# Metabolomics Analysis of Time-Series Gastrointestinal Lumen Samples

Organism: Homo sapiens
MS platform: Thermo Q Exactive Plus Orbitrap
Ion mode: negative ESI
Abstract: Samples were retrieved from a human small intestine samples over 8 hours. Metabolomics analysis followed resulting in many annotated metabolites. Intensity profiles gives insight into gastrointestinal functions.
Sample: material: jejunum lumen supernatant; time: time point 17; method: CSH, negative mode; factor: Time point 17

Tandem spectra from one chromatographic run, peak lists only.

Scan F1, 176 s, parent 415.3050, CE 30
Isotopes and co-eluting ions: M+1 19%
80.6980 <0.133>
85.2911 <0.109>
115.3303 <0.122>
314.8706 <1.000>
378.8644 <0.569>

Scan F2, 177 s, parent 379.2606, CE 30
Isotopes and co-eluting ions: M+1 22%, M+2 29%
73.3839 <0.903>
73.4107 <0.856>
106.4614 <0.761>
283.2640 <1.000>
314.8743 <0.994>

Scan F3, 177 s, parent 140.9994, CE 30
70.4940 <1.000>
77.2486 <0.985>

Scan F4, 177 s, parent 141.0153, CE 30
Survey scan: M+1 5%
111.8498 <0.685>
136.1464 <0.646>
141.0187 <1.000>

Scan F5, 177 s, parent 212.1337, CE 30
92.0489 <0.324>
134.0265 <0.051>
136.0420 <0.239>
140.9998 <0.338>
146.0958 <0.477>
148.1116 <1.000>
156.0108 <0.207>
197.8789 <0.059>

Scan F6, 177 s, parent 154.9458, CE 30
72.9915 <0.010>
145.0144 <0.006>
145.1391 <0.006>
154.9457 <1.000>

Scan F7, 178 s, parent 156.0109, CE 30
78.9716 <0.021>
79.9796 <0.021>
92.0489 <0.446>
152.8521 <0.009>
156.0109 <1.000>

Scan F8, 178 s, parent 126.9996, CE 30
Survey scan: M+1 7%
82.8858 <1.000>
91.3824 <0.964>
96.9481 <0.994>
108.4200 <0.999>

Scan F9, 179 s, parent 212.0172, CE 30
92.0489 <0.326>
134.0266 <0.061>
136.0421 <0.230>
141.0001 <0.330>
146.0959 <0.452>
148.1115 <1.000>
156.0108 <0.216>

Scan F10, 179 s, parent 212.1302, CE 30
92.0489 <0.349>
134.0267 <0.073>
136.0420 <0.176>
140.9998 <0.304>
146.0959 <0.451>
148.1115 <1.000>
156.0107 <0.254>

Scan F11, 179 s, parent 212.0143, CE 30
92.0489 <0.314>
134.0265 <0.052>
136.0419 <0.228>
140.9998 <0.357>
146.0959 <0.463>
148.1115 <1.000>
156.0110 <0.214>

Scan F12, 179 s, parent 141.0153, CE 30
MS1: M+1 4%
77.3536 <1.000>

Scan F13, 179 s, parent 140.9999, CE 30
74.5165 <1.000>

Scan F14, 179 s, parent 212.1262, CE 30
92.0489 <0.309>
134.0264 <0.042>
136.0421 <0.217>
140.9998 <0.328>
146.0958 <0.512>
148.1115 <1.000>
156.0108 <0.213>

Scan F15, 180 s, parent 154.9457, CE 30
72.9915 <0.011>
149.8496 <0.006>
154.9457 <1.000>

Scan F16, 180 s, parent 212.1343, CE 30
92.0490 <0.298>
134.0262 <0.052>
136.0420 <0.234>
140.9998 <0.339>
146.0959 <0.461>
148.1115 <1.000>
156.0105 <0.238>

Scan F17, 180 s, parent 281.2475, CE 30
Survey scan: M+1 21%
281.2473 <1.000>

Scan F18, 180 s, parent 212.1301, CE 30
92.0489 <0.296>
136.0419 <0.245>
140.9998 <0.334>
146.0959 <0.441>
148.1114 <1.000>
156.0108 <0.188>

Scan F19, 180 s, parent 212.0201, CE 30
92.0489 <0.287>
134.0267 <0.066>
136.0420 <0.244>
140.9999 <0.321>
146.0958 <0.488>
148.1115 <1.000>
156.0104 <0.215>

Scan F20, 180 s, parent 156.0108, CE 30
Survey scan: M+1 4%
78.9718 <0.017>
79.9791 <0.022>
92.0489 <0.502>
156.0108 <1.000>

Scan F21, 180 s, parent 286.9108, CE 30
202.2262 <0.012>
214.9133 <0.066>
232.9234 <1.000>

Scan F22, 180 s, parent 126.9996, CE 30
84.0228 <1.000>
84.4730 <0.707>
98.6351 <0.755>
122.7034 <0.730>

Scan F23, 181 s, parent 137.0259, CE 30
76.9683 <0.181>
94.9788 <1.000>
101.5354 <0.085>

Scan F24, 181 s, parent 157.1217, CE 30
93.0522 <0.036>
96.9750 <0.025>
98.9373 <0.063>
100.0120 <0.016>
113.9245 <0.253>
157.1218 <1.000>

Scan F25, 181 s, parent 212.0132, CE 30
92.0489 <0.374>
134.0267 <0.053>
136.0421 <0.238>
140.9998 <0.323>
146.0958 <0.468>
148.1115 <1.000>
156.0107 <0.233>

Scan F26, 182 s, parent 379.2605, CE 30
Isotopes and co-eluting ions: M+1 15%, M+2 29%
174.3944 <0.393>
200.2985 <0.546>
200.3164 <0.583>
260.7014 <0.459>
283.2623 <1.000>
314.8703 <0.606>

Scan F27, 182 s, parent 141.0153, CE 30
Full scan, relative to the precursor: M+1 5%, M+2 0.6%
74.9062 <0.916>
79.1358 <0.981>
112.5488 <1.000>

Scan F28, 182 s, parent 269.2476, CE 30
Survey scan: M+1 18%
269.2218 <0.021>
269.2475 <1.000>

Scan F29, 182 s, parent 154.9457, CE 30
72.9913 <0.018>
90.0976 <0.012>
154.9457 <1.000>

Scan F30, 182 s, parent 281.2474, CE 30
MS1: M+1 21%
201.2116 <0.006>
281.2474 <1.000>

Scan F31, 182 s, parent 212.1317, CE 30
92.0489 <0.305>
136.0421 <0.219>
140.9997 <0.320>
146.0959 <0.471>
148.1115 <1.000>
156.0109 <0.230>
197.9496 <0.053>

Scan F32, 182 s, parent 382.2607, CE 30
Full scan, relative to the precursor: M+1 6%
72.8642 <0.987>
83.9411 <0.905>
146.5140 <1.000>
157.2758 <0.962>

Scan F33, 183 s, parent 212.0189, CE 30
92.0489 <0.289>
134.0266 <0.059>
136.0419 <0.235>
140.9999 <0.309>
146.0957 <0.437>
148.1115 <1.000>
156.0110 <0.199>

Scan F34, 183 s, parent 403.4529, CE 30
197.7071 <1.000>
214.4534 <0.216>
256.2769 <0.222>
304.2121 <0.338>
337.7717 <0.252>

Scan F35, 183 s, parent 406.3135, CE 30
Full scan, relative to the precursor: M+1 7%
112.0100 <0.647>
141.1298 <0.637>
203.0414 <0.966>
257.0428 <1.000>

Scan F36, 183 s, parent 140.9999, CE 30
87.2996 <0.916>
120.0505 <0.920>
130.3048 <1.000>

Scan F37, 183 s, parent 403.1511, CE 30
184.9437 <0.182>
197.9013 <1.000>
268.0522 <0.200>
290.7610 <0.186>

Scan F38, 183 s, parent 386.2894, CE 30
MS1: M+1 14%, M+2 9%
71.4635 <0.806>
88.7762 <0.735>
97.1011 <0.733>
98.4945 <0.762>
101.6786 <0.879>
104.2622 <0.697>
104.3287 <0.743>
135.2339 <0.881>
187.7666 <1.000>
228.1208 <0.722>
229.5336 <0.785>

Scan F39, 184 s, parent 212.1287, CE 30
92.0489 <0.334>
136.0423 <0.275>
140.9997 <0.354>
146.0958 <0.509>
148.1115 <1.000>
156.0108 <0.222>

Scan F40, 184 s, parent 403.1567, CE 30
80.0811 <0.653>
104.0998 <0.891>
136.9551 <0.728>
144.8641 <0.685>
201.9947 <0.688>
257.9861 <0.746>
263.3267 <1.000>
304.2073 <0.882>

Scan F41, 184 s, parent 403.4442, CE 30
108.1370 <0.886>
113.8900 <0.956>
203.0510 <0.951>
333.8420 <1.000>

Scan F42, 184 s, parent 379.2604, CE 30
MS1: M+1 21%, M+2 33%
100.9682 <0.746>
109.1254 <0.647>
122.9586 <0.752>
141.8549 <0.697>
227.2429 <0.750>
304.2028 <1.000>
334.1830 <0.678>

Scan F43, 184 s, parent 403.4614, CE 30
99.3070 <0.262>
111.4686 <0.246>
253.6388 <0.250>
304.2137 <1.000>
304.4312 <0.273>
310.3618 <0.248>

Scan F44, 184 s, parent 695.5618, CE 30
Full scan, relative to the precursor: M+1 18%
269.2475 <1.000>
270.2509 <0.051>
695.5632 <0.260>

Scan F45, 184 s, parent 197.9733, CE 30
81.8681 <0.537>
132.0800 <1.000>
134.0962 <0.930>

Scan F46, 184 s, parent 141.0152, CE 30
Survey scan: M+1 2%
76.9586 <0.991>
80.0076 <0.691>
84.0647 <0.945>
84.9363 <0.917>
85.1155 <0.922>
88.1138 <0.775>
103.9758 <0.769>
115.9329 <0.839>
125.1579 <0.746>
128.1731 <0.870>
132.8954 <0.838>
138.1357 <0.774>
138.9926 <1.000>

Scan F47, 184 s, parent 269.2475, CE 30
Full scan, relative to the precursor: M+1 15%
269.2217 <0.022>
269.2474 <1.000>
269.3175 <0.013>

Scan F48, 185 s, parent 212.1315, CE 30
92.0489 <0.329>
134.0264 <0.056>
136.0420 <0.224>
140.9998 <0.354>
146.0957 <0.433>
148.1115 <1.000>
156.0106 <0.192>
197.9358 <0.050>

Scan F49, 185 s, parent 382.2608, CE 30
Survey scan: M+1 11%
86.9625 <0.862>
151.0638 <0.826>
203.0567 <1.000>
315.9186 <0.873>

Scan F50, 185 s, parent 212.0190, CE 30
92.0489 <0.318>
136.0419 <0.228>
140.9998 <0.343>
146.0958 <0.465>
148.1116 <1.000>
156.0107 <0.210>

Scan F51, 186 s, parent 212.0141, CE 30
92.0489 <0.363>
134.0268 <0.058>
136.0421 <0.243>
140.9999 <0.376>
146.0958 <0.519>
148.1115 <1.000>
156.0109 <0.224>

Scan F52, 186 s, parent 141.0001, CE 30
75.9382 <0.932>
79.9640 <1.000>
87.8684 <0.956>
111.0337 <0.854>
116.1149 <0.875>
122.0653 <0.934>
136.8860 <0.854>

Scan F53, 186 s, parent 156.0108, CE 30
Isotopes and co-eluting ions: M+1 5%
78.9718 <0.009>
79.9795 <0.035>
92.0489 <0.442>
124.9619 <0.008>
156.0108 <1.000>

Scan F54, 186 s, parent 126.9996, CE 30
91.7217 <1.000>

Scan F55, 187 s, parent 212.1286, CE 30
92.0489 <0.313>
134.0268 <0.062>
136.0420 <0.223>
140.9997 <0.294>
146.0958 <0.432>
148.1115 <1.000>
156.0107 <0.228>
212.1311 <0.064>

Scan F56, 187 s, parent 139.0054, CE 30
85.1430 <0.039>
86.5489 <0.042>
96.9585 <1.000>
139.0058 <0.335>

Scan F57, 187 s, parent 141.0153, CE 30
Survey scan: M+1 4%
77.0793 <0.884>
77.0852 <0.806>
78.0430 <1.000>
80.9208 <0.848>
83.1021 <0.716>
102.0057 <0.762>
127.8501 <0.772>

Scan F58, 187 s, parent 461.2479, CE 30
78.9577 <0.073>
103.8482 <0.033>
152.9941 <1.000>
203.0601 <0.034>
279.2318 <0.845>
280.2345 <0.041>

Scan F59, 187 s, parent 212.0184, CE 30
92.0489 <0.289>
134.0267 <0.054>
136.0422 <0.253>
140.9998 <0.330>
146.0958 <0.470>
148.1115 <1.000>
156.0108 <0.222>

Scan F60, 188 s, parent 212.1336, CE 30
92.0489 <0.330>
134.0268 <0.053>
136.0422 <0.265>
140.9998 <0.336>
146.0958 <0.491>
148.1115 <1.000>
156.0106 <0.222>
212.1357 <0.080>

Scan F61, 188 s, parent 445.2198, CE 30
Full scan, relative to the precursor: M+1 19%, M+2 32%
76.9399 <0.570>
109.0701 <0.564>
184.0806 <0.533>
197.7889 <0.511>
203.0586 <0.696>
313.2580 <0.976>
331.2667 <1.000>

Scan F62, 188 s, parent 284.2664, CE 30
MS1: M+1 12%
71.0650 <0.012>
71.0695 <0.007>
284.2664 <1.000>

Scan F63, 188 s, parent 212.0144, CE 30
92.0488 <0.320>
134.0264 <0.052>
136.0420 <0.254>
140.9999 <0.344>
146.0958 <0.504>
148.1115 <1.000>
156.0110 <0.238>

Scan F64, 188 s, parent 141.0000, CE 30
70.0636 <0.855>
77.9306 <0.842>
84.9515 <0.933>
88.0158 <1.000>
96.9424 <0.853>
112.1472 <0.937>
113.9004 <0.897>
116.1185 <0.811>
116.1390 <0.765>
124.1197 <0.821>
129.0074 <0.819>

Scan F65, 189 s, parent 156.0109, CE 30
78.9716 <0.014>
79.9794 <0.022>
92.0489 <0.446>
102.0597 <0.009>
144.9688 <0.009>
156.0109 <1.000>

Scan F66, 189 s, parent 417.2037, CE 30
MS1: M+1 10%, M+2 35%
80.8835 <0.411>
145.9880 <0.427>
197.9530 <0.972>
197.9745 <1.000>
304.2081 <0.731>
314.8694 <0.487>
316.8662 <0.746>
331.8291 <0.512>

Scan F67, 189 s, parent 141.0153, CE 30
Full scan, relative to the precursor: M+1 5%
70.9305 <1.000>

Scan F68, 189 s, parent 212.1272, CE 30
92.0490 <0.321>
134.0264 <0.045>
136.0420 <0.217>
140.9998 <0.340>
146.0958 <0.497>
148.1115 <1.000>
156.0109 <0.201>

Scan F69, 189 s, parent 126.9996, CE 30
101.0097 <1.000>

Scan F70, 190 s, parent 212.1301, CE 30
92.0490 <0.341>
134.0263 <0.049>
136.0420 <0.252>
140.9998 <0.336>
146.0958 <0.504>
148.1114 <1.000>
156.0109 <0.240>

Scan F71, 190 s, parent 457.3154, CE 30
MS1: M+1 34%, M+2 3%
78.0876 <0.190>
154.9461 <0.384>
172.9567 <1.000>
203.0573 <0.201>
392.8491 <0.835>
393.8486 <0.276>

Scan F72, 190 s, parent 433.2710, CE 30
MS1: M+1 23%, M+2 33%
196.9586 <1.000>
283.2645 <0.523>
294.6895 <0.170>
304.2151 <0.223>
351.2503 <0.236>
365.2690 <0.203>
392.8541 <0.172>

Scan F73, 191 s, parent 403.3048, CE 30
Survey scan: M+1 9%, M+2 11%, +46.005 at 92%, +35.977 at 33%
93.1225 <0.066>
97.0930 <0.068>
157.9716 <0.082>
193.0376 <0.068>
197.9874 <0.332>
247.8498 <0.075>
304.2014 <0.081>
313.2535 <0.104>
331.2648 <0.240>
403.3071 <1.000>

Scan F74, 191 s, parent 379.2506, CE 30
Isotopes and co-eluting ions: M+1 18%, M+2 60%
283.2630 <1.000>
